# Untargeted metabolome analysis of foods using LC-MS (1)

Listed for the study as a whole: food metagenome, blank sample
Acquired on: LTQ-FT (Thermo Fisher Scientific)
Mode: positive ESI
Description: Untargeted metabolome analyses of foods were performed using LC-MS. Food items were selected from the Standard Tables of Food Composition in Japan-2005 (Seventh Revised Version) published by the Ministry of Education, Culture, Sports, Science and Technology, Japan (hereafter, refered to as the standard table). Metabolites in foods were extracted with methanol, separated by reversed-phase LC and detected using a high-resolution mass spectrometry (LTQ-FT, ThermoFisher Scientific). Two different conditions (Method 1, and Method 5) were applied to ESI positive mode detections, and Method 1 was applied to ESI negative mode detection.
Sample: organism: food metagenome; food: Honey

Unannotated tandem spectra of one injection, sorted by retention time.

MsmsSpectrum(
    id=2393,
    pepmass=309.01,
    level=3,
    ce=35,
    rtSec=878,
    peakList={177.260: 99, 180.920: 218, 187.149: 102, 210.847: 128, 221.250: 181, 233.085: 252, 235.287: 226, 239.348: 120, 246.865: 259, 249.146: 198, 261.121: 245, 263.087: 185, 265.055: 102, 267.089: 467, 273.318: 145, 279.080: 198, 281.134: 533, 291.025: 1000}
)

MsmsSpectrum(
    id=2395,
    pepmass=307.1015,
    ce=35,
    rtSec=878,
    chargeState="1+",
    peakList={153.076: 47, 162.839: 76, 199.115: 109, 210.811: 68, 213.097: 44, 216.850: 89, 218.925: 132, 225.131: 57, 229.099: 193, 240.953: 57, 243.014: 117, 246.959: 145, 253.006: 71, 258.979: 54, 261.030: 134, 271.044: 401, 278.969: 234, 289.059: 1000}
)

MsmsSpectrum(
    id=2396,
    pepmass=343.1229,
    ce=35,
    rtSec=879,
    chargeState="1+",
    peakList={181.060: 82, 198.982: 112, 216.957: 91, 219.120: 48, 259.146: 126, 260.872: 51, 269.069: 53, 271.160: 119, 277.112: 84, 288.841: 217, 289.956: 200, 295.219: 89, 297.276: 83, 306.689: 195, 307.297: 56, 315.317: 84, 325.119: 1000, 325.990: 405}
)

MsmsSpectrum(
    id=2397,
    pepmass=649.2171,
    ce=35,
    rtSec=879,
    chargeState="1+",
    peakList={254.174: 36, 272.200: 32, 279.951: 108, 324.961: 686, 326.006: 1000, 359.169: 32, 397.129: 59, 450.827: 89, 487.359: 183, 488.415: 77, 505.394: 108, 506.273: 61, 560.132: 63, 591.219: 97, 596.554: 220, 604.231: 53, 614.174: 82, 631.703: 653}
)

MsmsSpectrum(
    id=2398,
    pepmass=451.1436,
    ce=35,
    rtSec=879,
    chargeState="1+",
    peakList={163.036: 308, 212.879: 522, 220.807: 86, 225.063: 175, 235.151: 100, 241.006: 1000, 253.133: 249, 271.165: 595, 283.124: 111, 288.805: 894, 307.179: 190, 325.140: 169, 342.819: 204, 396.905: 135, 405.320: 98, 415.109: 257, 432.291: 226, 433.284: 427}
)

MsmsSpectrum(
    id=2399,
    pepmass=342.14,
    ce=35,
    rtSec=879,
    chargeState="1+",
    peakList={144.942: 139, 180.002: 76, 203.763: 51, 232.212: 53, 238.260: 46, 246.845: 82, 253.106: 73, 268.279: 92, 270.198: 85, 271.071: 147, 288.085: 129, 288.891: 600, 296.132: 52, 300.120: 78, 301.124: 43, 307.158: 88, 323.196: 85, 325.265: 1000}
)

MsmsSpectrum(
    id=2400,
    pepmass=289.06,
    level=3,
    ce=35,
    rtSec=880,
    peakList={122.812: 106, 126.938: 228, 129.114: 150, 155.262: 142, 164.969: 65, 168.897: 83, 177.047: 214, 204.838: 125, 215.012: 133, 217.106: 116, 224.965: 119, 229.147: 132, 243.134: 84, 246.242: 64, 247.228: 240, 252.955: 285, 261.149: 506, 271.153: 1000}
)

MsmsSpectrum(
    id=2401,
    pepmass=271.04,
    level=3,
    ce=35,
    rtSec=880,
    peakList={96.692: 41, 99.119: 41, 114.988: 133, 145.072: 41, 148.926: 163, 150.997: 59, 163.219: 68, 176.834: 128, 187.089: 79, 193.109: 141, 195.018: 124, 207.181: 323, 211.175: 264, 225.199: 192, 235.400: 41, 241.147: 145, 243.063: 491, 253.059: 1000}
)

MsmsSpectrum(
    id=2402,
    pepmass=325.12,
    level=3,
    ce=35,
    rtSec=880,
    peakList={160.877: 109, 198.996: 176, 241.121: 51, 253.233: 149, 271.024: 160, 279.106: 634, 288.809: 1000, 294.898: 406, 296.981: 518, 307.036: 517}
)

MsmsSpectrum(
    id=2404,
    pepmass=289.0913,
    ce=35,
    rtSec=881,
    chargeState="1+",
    peakList={108.987: 43, 116.913: 35, 126.847: 316, 144.926: 91, 181.035: 66, 198.995: 82, 206.920: 38, 211.080: 115, 223.143: 115, 224.956: 65, 229.059: 47, 234.967: 44, 240.966: 73, 243.093: 85, 252.987: 316, 259.091: 59, 260.970: 59, 271.006: 1000}
)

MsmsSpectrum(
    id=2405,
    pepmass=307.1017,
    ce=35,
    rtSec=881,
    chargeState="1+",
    peakList={116.887: 50, 126.970: 74, 144.992: 188, 163.000: 162, 199.047: 171, 205.175: 66, 217.084: 57, 219.122: 57, 225.007: 55, 229.091: 131, 241.158: 56, 242.958: 93, 247.015: 53, 252.984: 84, 261.089: 160, 271.051: 437, 279.099: 133, 289.071: 1000}
)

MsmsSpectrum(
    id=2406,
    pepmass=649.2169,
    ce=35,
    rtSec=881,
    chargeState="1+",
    peakList={271.054: 143, 290.148: 332, 325.092: 557, 326.014: 1000, 349.243: 109, 393.797: 103, 410.334: 135, 469.127: 193, 485.915: 543, 487.525: 257, 488.148: 112, 490.072: 112, 497.340: 108, 505.286: 146, 604.469: 177, 605.666: 166, 631.396: 196, 632.142: 297}
)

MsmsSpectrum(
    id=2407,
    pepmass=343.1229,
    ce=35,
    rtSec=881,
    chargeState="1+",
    peakList={180.977: 53, 217.116: 128, 229.086: 43, 234.872: 58, 240.988: 68, 253.011: 107, 259.110: 145, 271.218: 106, 271.948: 57, 281.194: 38, 288.920: 187, 289.948: 84, 297.164: 66, 301.152: 46, 307.044: 151, 314.753: 38, 325.157: 1000, 326.098: 424}
)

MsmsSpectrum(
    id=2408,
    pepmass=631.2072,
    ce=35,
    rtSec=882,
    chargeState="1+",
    peakList={288.975: 183, 325.050: 704, 343.189: 417, 577.368: 268, 587.389: 412, 613.418: 1000}
)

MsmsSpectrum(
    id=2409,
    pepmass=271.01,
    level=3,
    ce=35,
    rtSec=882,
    peakList={114.660: 149, 127.030: 252, 135.119: 84, 166.827: 155, 175.091: 81, 180.995: 135, 189.113: 73, 193.132: 431, 195.025: 155, 203.070: 161, 210.951: 578, 225.202: 125, 227.213: 244, 229.223: 100, 234.798: 177, 240.979: 145, 243.086: 313, 253.065: 1000}
)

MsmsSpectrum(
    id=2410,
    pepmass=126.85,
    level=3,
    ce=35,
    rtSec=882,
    peakList={71.193: 366, 109.222: 1000}
)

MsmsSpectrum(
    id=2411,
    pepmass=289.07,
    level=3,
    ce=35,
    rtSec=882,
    peakList={111.176: 179, 144.943: 203, 169.051: 96, 179.352: 183, 180.070: 95, 189.181: 148, 191.012: 118, 211.006: 118, 216.763: 101, 218.912: 121, 228.964: 138, 243.143: 205, 245.306: 223, 247.077: 194, 253.203: 387, 261.193: 383, 269.807: 112, 271.054: 1000}
)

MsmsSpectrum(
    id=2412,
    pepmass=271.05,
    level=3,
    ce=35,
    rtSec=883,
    peakList={147.062: 138, 164.885: 89, 235.176: 604, 241.226: 307, 243.092: 142, 253.168: 1000}
)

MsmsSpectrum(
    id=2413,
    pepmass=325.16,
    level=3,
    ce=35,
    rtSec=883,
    peakList={156.913: 196, 163.169: 157, 209.019: 324, 217.118: 569, 241.189: 683, 279.146: 518, 283.185: 326, 284.186: 604, 288.398: 233, 289.340: 94, 297.334: 1000, 312.475: 895}
)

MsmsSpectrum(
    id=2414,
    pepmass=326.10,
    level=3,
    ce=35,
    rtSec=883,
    peakList={289.665: 1000}
)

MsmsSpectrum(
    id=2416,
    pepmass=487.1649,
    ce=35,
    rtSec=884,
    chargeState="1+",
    peakList={162.922: 49, 271.066: 78, 288.995: 200, 307.059: 48, 325.063: 1000, 451.166: 63, 468.571: 46}
)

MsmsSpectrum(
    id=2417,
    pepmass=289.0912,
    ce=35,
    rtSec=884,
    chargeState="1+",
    peakList={108.863: 59, 126.957: 336, 144.961: 122, 162.853: 74, 168.992: 60, 187.084: 40, 198.873: 49, 206.986: 46, 211.048: 70, 223.012: 162, 225.068: 60, 229.177: 73, 235.110: 57, 240.995: 48, 243.140: 118, 252.994: 458, 261.180: 74, 271.131: 1000}
)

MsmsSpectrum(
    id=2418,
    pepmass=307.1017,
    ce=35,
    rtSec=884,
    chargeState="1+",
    peakList={126.935: 47, 145.083: 90, 160.969: 39, 162.892: 133, 199.121: 108, 211.123: 44, 218.983: 52, 223.210: 40, 229.030: 144, 241.117: 102, 243.012: 115, 247.080: 53, 253.140: 60, 259.116: 44, 261.110: 93, 271.125: 267, 279.021: 52, 289.036: 1000}
)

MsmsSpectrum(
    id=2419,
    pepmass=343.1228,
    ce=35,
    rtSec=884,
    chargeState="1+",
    peakList={169.133: 62, 192.866: 54, 199.062: 95, 217.074: 89, 233.197: 56, 253.078: 83, 259.196: 217, 260.038: 68, 271.117: 174, 276.824: 79, 283.226: 102, 289.033: 370, 289.989: 135, 297.146: 59, 307.189: 181, 315.160: 97, 324.938: 1000, 326.068: 292}
)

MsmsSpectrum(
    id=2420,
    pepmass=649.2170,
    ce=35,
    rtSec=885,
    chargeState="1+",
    peakList={216.860: 55, 259.160: 99, 288.753: 458, 289.836: 125, 315.238: 215, 325.269: 532, 325.915: 362, 410.088: 134, 452.298: 117, 470.426: 63, 487.268: 165, 590.137: 171, 590.745: 133, 604.429: 67, 614.334: 1000, 631.719: 238, 632.444: 410, 638.505: 305}
)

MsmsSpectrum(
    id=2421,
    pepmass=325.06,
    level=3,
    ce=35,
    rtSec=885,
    peakList={145.125: 109, 162.831: 120, 192.747: 175, 205.053: 163, 247.224: 182, 253.248: 101, 271.242: 1000, 283.190: 92, 288.606: 737, 289.454: 235, 307.072: 424}
)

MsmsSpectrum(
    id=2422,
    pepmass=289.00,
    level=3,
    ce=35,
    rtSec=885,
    peakList={126.882: 463, 226.858: 1000, 270.962: 433}
)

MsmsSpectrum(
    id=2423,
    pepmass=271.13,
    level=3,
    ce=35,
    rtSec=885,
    peakList={126.993: 564, 128.693: 136, 133.023: 96, 144.726: 72, 149.103: 78, 151.067: 78, 153.324: 113, 161.054: 102, 179.041: 155, 181.129: 99, 204.863: 117, 217.075: 125, 222.909: 155, 225.310: 226, 227.015: 334, 235.257: 178, 240.883: 72, 253.170: 1000}
)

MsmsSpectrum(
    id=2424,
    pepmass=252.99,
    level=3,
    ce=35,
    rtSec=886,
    peakList={108.827: 84, 124.992: 236, 127.337: 164, 134.877: 82, 167.047: 170, 178.962: 72, 192.874: 626, 194.957: 369, 209.111: 190, 211.021: 868, 223.056: 727, 224.908: 204, 234.334: 142, 235.135: 1000}
)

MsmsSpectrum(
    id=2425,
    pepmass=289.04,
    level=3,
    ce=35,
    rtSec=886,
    peakList={125.094: 90, 135.280: 107, 143.179: 90, 144.914: 214, 151.026: 191, 166.995: 85, 169.144: 161, 199.294: 155, 210.979: 271, 222.897: 172, 229.071: 151, 235.251: 333, 241.048: 463, 242.944: 368, 245.159: 118, 253.030: 286, 260.970: 555, 271.104: 1000}
)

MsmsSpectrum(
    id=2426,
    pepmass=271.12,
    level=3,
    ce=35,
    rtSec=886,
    peakList={109.092: 120, 120.822: 51, 126.875: 276, 146.925: 51, 165.217: 41, 168.989: 138, 173.033: 81, 186.970: 62, 188.817: 109, 193.029: 73, 194.891: 68, 203.188: 94, 207.025: 181, 211.066: 232, 223.019: 45, 241.098: 73, 243.067: 340, 253.055: 1000}
)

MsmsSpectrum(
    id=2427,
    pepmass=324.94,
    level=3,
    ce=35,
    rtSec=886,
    peakList={163.065: 56, 180.254: 178, 181.079: 183, 204.965: 49, 214.312: 96, 226.947: 110, 247.306: 125, 256.334: 159, 259.224: 111, 265.221: 56, 267.249: 56, 271.212: 390, 279.293: 127, 289.128: 344, 294.188: 156, 307.098: 1000}
)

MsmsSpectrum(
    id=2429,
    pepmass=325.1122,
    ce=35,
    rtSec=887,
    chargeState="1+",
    peakList={126.959: 43, 144.996: 78, 162.866: 150, 216.973: 36, 246.953: 38, 252.918: 72, 258.296: 45, 258.967: 127, 271.009: 283, 288.272: 187, 288.883: 1000, 306.972: 175}
)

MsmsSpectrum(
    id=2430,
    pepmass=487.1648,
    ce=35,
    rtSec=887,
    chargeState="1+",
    peakList={162.868: 39, 271.227: 132, 288.823: 282, 307.022: 35, 325.006: 1000, 361.244: 31, 451.019: 33, 468.883: 93}
)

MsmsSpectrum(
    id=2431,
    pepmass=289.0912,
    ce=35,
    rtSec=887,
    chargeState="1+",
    peakList={108.887: 66, 126.904: 300, 144.914: 107, 162.877: 67, 169.067: 57, 180.962: 53, 193.040: 66, 199.144: 84, 207.007: 76, 211.096: 135, 222.972: 165, 225.020: 122, 234.942: 108, 241.055: 100, 243.130: 90, 252.952: 365, 260.931: 94, 271.139: 1000}
)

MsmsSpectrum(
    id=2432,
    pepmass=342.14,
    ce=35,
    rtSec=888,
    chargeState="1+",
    peakList={144.902: 72, 163.083: 52, 179.854: 30, 253.031: 35, 258.791: 103, 271.208: 76, 288.867: 663, 306.243: 34, 306.971: 107, 324.399: 383, 325.064: 1000}
)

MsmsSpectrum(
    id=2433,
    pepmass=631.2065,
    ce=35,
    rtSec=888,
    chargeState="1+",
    peakList={225.252: 141, 226.269: 174, 253.124: 907, 271.168: 324, 288.960: 202, 307.202: 183, 314.978: 373, 325.196: 137, 335.299: 336, 451.653: 324, 468.931: 761, 560.640: 168, 565.299: 627, 612.804: 1000, 613.550: 146}
)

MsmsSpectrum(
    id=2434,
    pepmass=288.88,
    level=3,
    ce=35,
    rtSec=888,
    peakList={96.902: 67, 126.773: 148, 140.686: 65, 144.750: 70, 154.997: 46, 172.933: 59, 182.859: 91, 188.943: 62, 205.087: 101, 211.096: 130, 223.147: 46, 225.106: 141, 235.095: 58, 242.914: 89, 251.616: 108, 253.065: 468, 258.918: 192, 271.000: 1000}
)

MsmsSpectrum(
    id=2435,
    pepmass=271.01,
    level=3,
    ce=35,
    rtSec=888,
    peakList={96.854: 354, 118.932: 117, 126.928: 315, 129.035: 78, 145.142: 92, 163.036: 142, 165.037: 81, 181.145: 360, 193.129: 154, 207.107: 122, 211.272: 104, 213.123: 139, 217.023: 182, 223.058: 248, 235.087: 767, 241.135: 804, 243.056: 251, 253.056: 1000}
)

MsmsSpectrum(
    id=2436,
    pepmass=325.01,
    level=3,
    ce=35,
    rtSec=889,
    peakList={127.020: 110, 163.021: 189, 255.242: 219, 271.148: 269, 288.995: 1000}
)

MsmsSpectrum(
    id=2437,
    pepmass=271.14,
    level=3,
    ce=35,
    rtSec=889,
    peakList={126.876: 174, 151.049: 127, 153.080: 97, 181.003: 117, 188.946: 77, 193.023: 111, 197.204: 87, 199.110: 158, 204.903: 72, 207.057: 131, 211.064: 145, 223.243: 178, 225.101: 303, 229.144: 118, 235.055: 253, 241.253: 100, 243.140: 74, 253.110: 1000}
)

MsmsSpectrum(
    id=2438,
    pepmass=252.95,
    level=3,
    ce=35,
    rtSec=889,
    peakList={107.063: 114, 108.829: 128, 110.737: 105, 126.980: 402, 129.051: 128, 143.012: 151, 152.971: 192, 164.832: 149, 185.035: 178, 192.886: 293, 195.049: 97, 197.266: 197, 205.223: 133, 206.929: 294, 223.012: 236, 225.006: 225, 234.401: 231, 235.128: 1000}
)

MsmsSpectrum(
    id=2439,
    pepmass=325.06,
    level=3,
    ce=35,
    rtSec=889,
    peakList={78.527: 150, 144.565: 122, 163.008: 101, 199.057: 75, 240.294: 50, 258.546: 70, 271.160: 486, 288.915: 1000, 307.033: 55}
)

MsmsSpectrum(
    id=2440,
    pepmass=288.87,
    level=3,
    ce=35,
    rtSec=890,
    peakList={170.982: 1000, 197.196: 242, 198.990: 177, 210.714: 740, 253.314: 220}
)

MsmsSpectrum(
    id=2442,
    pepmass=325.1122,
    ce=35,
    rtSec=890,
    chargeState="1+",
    peakList={126.989: 45, 144.873: 68, 162.926: 127, 253.102: 55, 258.153: 36, 258.964: 131, 270.981: 254, 288.845: 1000, 307.114: 124}
)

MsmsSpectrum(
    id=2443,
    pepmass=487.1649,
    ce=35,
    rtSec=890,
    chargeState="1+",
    peakList={162.795: 46, 271.038: 59, 288.904: 327, 306.869: 38, 324.975: 1000, 415.131: 46, 420.136: 32, 451.035: 84, 452.312: 36, 469.128: 48}
)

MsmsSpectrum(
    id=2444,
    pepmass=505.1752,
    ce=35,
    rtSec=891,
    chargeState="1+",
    peakList={271.024: 43, 274.952: 45, 289.238: 50, 290.299: 65, 306.832: 41, 324.948: 477, 325.915: 166, 343.274: 206, 361.176: 98, 379.156: 56, 409.430: 45, 415.300: 60, 421.085: 93, 450.483: 46, 451.452: 71, 469.188: 67, 486.965: 1000, 488.049: 88}
)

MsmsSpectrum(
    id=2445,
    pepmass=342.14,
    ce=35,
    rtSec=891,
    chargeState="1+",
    peakList={144.838: 39, 180.002: 31, 253.059: 47, 271.005: 49, 288.320: 77, 288.998: 411, 307.156: 64, 314.385: 31, 324.865: 1000}
)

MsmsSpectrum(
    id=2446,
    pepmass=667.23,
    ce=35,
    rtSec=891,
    peakList={198.894: 207, 278.047: 498, 470.265: 243, 486.149: 528, 505.438: 568, 607.357: 584, 630.870: 686, 649.271: 1000}
)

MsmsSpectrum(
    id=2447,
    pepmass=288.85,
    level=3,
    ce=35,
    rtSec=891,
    peakList={126.971: 88, 141.009: 42, 144.947: 100, 156.833: 70, 162.891: 64, 164.998: 103, 175.147: 67, 178.991: 67, 188.818: 44, 192.900: 77, 199.176: 49, 211.128: 176, 223.124: 57, 225.098: 73, 241.205: 107, 243.326: 74, 253.052: 749, 271.091: 1000}
)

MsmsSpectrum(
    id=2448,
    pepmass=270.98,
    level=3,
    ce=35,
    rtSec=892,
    peakList={96.994: 99, 110.906: 49, 126.924: 269, 144.892: 141, 151.124: 61, 163.002: 96, 164.889: 73, 173.136: 127, 179.203: 51, 180.952: 195, 183.152: 84, 192.956: 115, 206.862: 118, 212.984: 82, 216.895: 60, 235.041: 641, 241.154: 1000, 253.123: 634}
)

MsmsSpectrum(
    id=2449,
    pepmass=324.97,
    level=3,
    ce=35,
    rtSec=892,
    peakList={144.736: 102, 163.029: 1000, 225.360: 231, 258.785: 423, 270.312: 267, 288.760: 406, 289.554: 186, 306.759: 104}
)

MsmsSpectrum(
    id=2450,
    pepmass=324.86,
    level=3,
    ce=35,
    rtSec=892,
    peakList={144.751: 284, 241.324: 440, 280.398: 107, 288.773: 1000}
)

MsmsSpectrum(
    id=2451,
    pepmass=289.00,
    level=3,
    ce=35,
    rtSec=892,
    peakList={145.229: 864, 170.173: 99, 211.009: 176, 259.264: 1000, 271.259: 461}
)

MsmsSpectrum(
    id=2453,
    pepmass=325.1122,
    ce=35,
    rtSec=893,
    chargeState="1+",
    peakList={127.018: 51, 144.899: 103, 162.986: 157, 216.989: 44, 247.059: 41, 253.031: 105, 258.850: 212, 270.977: 294, 288.332: 308, 288.949: 1000, 307.094: 162}
)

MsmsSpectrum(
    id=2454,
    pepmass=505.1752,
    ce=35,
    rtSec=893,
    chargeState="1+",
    peakList={289.098: 69, 294.179: 38, 313.064: 34, 325.004: 913, 325.966: 130, 342.158: 37, 343.192: 284, 360.273: 32, 392.167: 35, 397.105: 64, 409.277: 31, 410.274: 58, 436.997: 77, 451.223: 71, 468.076: 47, 469.252: 104, 486.866: 1000, 487.772: 193}
)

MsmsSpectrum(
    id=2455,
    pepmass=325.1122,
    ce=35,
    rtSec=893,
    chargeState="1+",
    peakList={126.853: 46, 144.910: 59, 145.940: 55, 163.939: 79, 217.882: 39, 254.045: 113, 259.247: 54, 259.994: 109, 269.228: 31, 272.042: 254, 289.326: 259, 290.021: 1000, 308.030: 187}
)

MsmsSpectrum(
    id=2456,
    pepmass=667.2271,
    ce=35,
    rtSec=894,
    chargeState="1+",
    peakList={217.029: 223, 235.125: 99, 325.042: 635, 326.265: 167, 368.674: 92, 378.942: 108, 459.393: 287, 487.469: 108, 499.485: 429, 503.414: 181, 504.395: 324, 520.737: 340, 522.715: 78, 630.805: 1000, 631.470: 456, 648.526: 769, 649.550: 529, 650.463: 443}
)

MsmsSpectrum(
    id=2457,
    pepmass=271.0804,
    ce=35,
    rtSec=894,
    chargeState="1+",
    peakList={108.907: 104, 127.003: 225, 145.037: 69, 163.055: 56, 164.995: 70, 173.025: 66, 180.992: 107, 189.096: 76, 192.984: 108, 204.999: 73, 207.050: 94, 211.101: 195, 223.158: 61, 225.089: 120, 235.047: 233, 241.159: 289, 242.972: 92, 253.069: 1000}
)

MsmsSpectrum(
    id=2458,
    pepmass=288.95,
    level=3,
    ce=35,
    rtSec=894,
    peakList={126.966: 329, 134.917: 54, 145.351: 56, 162.977: 121, 187.195: 63, 188.795: 50, 199.100: 106, 210.936: 412, 214.906: 114, 223.219: 73, 224.877: 82, 229.089: 101, 241.162: 59, 242.984: 63, 252.318: 52, 253.073: 709, 261.156: 80, 271.042: 1000}
)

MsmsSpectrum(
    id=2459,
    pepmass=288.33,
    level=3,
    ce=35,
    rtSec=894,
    peakList={135.135: 550, 138.821: 396, 140.022: 336, 147.065: 411, 206.813: 1000, 243.050: 385, 253.144: 437}
)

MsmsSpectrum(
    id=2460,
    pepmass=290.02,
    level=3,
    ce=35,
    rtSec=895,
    peakList={109.895: 382, 127.059: 229, 135.107: 225, 145.061: 412, 228.964: 99, 242.142: 328, 244.095: 252, 253.699: 335, 272.179: 1000}
)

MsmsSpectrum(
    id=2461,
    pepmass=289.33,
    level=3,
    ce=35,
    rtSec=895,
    peakList={260.118: 1000}
)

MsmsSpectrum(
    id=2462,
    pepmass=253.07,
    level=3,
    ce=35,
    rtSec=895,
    peakList={127.067: 130, 137.066: 86, 163.055: 204, 165.006: 123, 174.992: 140, 179.349: 135, 183.154: 257, 189.068: 1000, 190.983: 275, 193.095: 397, 194.981: 158, 196.930: 107, 205.147: 229, 207.092: 683, 216.959: 409, 223.026: 714, 225.029: 711, 235.013: 976}
)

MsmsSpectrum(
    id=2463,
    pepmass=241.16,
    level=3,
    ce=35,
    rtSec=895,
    peakList={80.908: 589, 84.172: 897, 97.134: 545, 111.031: 411, 154.936: 567, 195.122: 876, 213.000: 788, 223.145: 1000}
)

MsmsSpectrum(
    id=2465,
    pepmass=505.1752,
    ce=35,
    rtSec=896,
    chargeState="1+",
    peakList={288.846: 131, 302.971: 82, 314.346: 70, 324.838: 948, 325.941: 156, 335.295: 127, 342.405: 119, 343.051: 351, 361.076: 130, 379.331: 184, 385.243: 90, 414.306: 105, 457.424: 104, 461.331: 121, 469.036: 147, 486.438: 1000, 487.283: 834, 488.010: 114}
)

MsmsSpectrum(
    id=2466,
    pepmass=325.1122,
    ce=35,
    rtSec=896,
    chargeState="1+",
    peakList={127.113: 54, 145.989: 47, 163.972: 91, 200.193: 63, 212.134: 34, 230.151: 39, 235.985: 43, 248.146: 77, 259.258: 44, 260.026: 67, 268.047: 92, 269.227: 235, 272.006: 209, 280.237: 106, 288.880: 68, 289.919: 1000, 298.156: 40, 308.140: 385}
)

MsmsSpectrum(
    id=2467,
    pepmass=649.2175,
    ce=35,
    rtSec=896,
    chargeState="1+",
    peakList={253.284: 68, 271.075: 75, 289.017: 218, 324.954: 1000, 331.237: 44, 402.303: 62, 469.208: 60, 489.571: 34, 587.556: 121, 613.116: 56, 630.663: 302, 631.565: 177}
)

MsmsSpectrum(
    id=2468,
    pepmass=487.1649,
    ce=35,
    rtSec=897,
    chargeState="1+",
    peakList={225.887: 41, 270.956: 112, 272.144: 200, 288.923: 118, 289.915: 437, 308.144: 49, 323.176: 55, 324.864: 514, 325.948: 1000, 343.734: 34, 353.206: 45, 397.716: 59, 427.092: 63, 451.366: 89, 452.250: 83, 456.397: 55, 459.728: 40, 470.285: 379}
)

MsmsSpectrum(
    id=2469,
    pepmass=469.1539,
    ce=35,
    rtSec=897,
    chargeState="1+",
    peakList={144.958: 171, 163.141: 34, 222.994: 60, 253.179: 77, 259.086: 55, 270.887: 240, 289.055: 448, 306.952: 1000, 324.980: 907, 336.924: 39, 379.039: 54, 403.103: 56, 415.017: 101, 418.221: 80, 421.184: 57, 433.065: 243, 451.144: 982, 460.218: 150}
)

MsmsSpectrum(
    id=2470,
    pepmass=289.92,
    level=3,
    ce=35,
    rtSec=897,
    peakList={180.168: 877, 211.963: 539, 220.168: 549, 242.244: 1000, 254.047: 258, 261.364: 688, 272.029: 461}
)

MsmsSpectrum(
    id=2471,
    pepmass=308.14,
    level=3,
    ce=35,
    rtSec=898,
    peakList={80.794: 115, 146.076: 347, 164.670: 221, 171.198: 143, 178.047: 273, 190.398: 107, 194.002: 72, 200.093: 107, 216.155: 300, 230.175: 116, 232.271: 327, 240.781: 107, 254.113: 285, 262.444: 186, 272.125: 1000, 290.239: 372}
)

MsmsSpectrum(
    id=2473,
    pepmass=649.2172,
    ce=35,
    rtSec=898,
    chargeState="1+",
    peakList={270.999: 48, 288.867: 176, 325.029: 1000, 486.870: 138, 603.665: 60, 631.412: 52}
)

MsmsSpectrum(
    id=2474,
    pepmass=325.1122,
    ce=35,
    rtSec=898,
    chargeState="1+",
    peakList={144.955: 56, 162.824: 117, 164.006: 54, 253.908: 62, 259.762: 152, 269.244: 38, 272.063: 260, 289.266: 185, 289.912: 1000, 307.995: 214}
)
